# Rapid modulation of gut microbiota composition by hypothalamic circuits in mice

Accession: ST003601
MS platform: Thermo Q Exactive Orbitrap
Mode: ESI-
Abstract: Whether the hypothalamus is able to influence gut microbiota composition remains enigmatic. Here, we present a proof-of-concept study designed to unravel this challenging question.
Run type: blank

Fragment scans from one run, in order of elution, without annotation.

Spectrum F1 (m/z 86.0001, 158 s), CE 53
51.961 4, 71.227 4, 82.157 4, 82.456 4, 86.000 100

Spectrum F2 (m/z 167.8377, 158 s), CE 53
52.050 5, 61.988 6, 66.010 8, 91.991 6, 132.869 100, 167.838 8

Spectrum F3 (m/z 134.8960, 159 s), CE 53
91.988 12, 99.927 69, 134.896 100

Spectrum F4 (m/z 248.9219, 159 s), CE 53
61.988 30, 91.992 16, 99.927 100, 100.935 8, 115.922 13, 115.929 9, 171.990 8, 204.932 10

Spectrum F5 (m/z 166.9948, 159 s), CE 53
68.996 100, 69.010 13, 82.049 15, 132.870 74

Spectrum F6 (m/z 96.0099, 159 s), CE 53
50.003 49, 57.038 10, 68.014 100, 91.992 20, 96.010 20

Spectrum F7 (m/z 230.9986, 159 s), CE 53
61.989 13, 68.996 100, 91.991 24, 113.026 11, 184.993 15

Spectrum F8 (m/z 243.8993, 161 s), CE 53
61.988 100, 89.927 5, 91.988 6, 91.993 8, 94.118 4, 99.927 5

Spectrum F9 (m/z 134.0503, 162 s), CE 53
76.077 3, 79.054 3, 89.087 3, 90.011 6, 109.900 3, 134.051 100

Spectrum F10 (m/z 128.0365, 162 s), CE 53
52.923 7, 56.912 6, 63.049 7, 128.037 100

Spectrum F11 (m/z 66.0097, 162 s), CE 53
66.010 100

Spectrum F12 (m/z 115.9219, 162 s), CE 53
50.782 23, 66.828 20, 79.774 23, 80.202 20, 85.440 21, 99.927 100, 105.558 23, 115.922 31

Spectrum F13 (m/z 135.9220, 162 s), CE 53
61.988 100, 91.990 8, 100.927 8

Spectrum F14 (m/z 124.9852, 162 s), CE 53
53.980 4, 61.988 100, 68.076 5, 76.889 5

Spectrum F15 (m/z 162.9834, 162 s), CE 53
58.902 3, 61.988 100, 91.989 4, 116.922 4, 118.994 9

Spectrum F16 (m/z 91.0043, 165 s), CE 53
53.190 71, 56.476 88, 58.799 100, 72.356 82, 72.500 87, 85.858 77, 86.048 92

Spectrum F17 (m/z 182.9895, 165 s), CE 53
68.996 100, 112.987 28

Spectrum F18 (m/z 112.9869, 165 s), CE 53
68.996 100, 112.987 4

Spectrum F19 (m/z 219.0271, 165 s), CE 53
61.988 100, 68.996 12, 91.992 4, 134.051 9, 154.948 7

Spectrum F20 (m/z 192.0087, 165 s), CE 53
61.988 73, 91.991 9, 92.999 18, 109.911 8, 134.051 100, 145.864 21, 153.927 9

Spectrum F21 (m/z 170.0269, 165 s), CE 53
56.041 7, 91.990 12, 127.167 7, 128.101 6, 132.869 35, 134.050 58, 134.867 100, 138.901 6

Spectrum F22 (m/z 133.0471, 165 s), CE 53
68.996 100, 91.992 7, 112.987 20, 133.047 11

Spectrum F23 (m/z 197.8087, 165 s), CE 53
56.059 9, 61.988 75, 68.996 33, 84.945 10, 108.933 9, 122.983 10, 155.040 11, 160.844 36, 162.840 100, 197.809 21

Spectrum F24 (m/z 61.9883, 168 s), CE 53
61.988 100

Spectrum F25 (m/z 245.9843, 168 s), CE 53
61.988 100

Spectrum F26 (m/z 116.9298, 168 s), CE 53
99.927 100, 116.930 60

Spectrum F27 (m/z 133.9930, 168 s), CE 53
51.074 6, 79.958 18, 80.966 100, 87.041 14, 133.993 13

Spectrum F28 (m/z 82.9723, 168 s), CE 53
56.809 89, 57.531 78, 61.707 85, 63.227 98, 69.908 96, 80.097 100

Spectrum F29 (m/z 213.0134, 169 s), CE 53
61.988 100, 118.926 10, 128.037 11, 183.829 7, 188.222 7

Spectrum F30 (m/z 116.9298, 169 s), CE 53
50.013 8, 50.061 8, 58.044 9, 62.907 8, 66.010 14, 91.991 12, 100.927 100
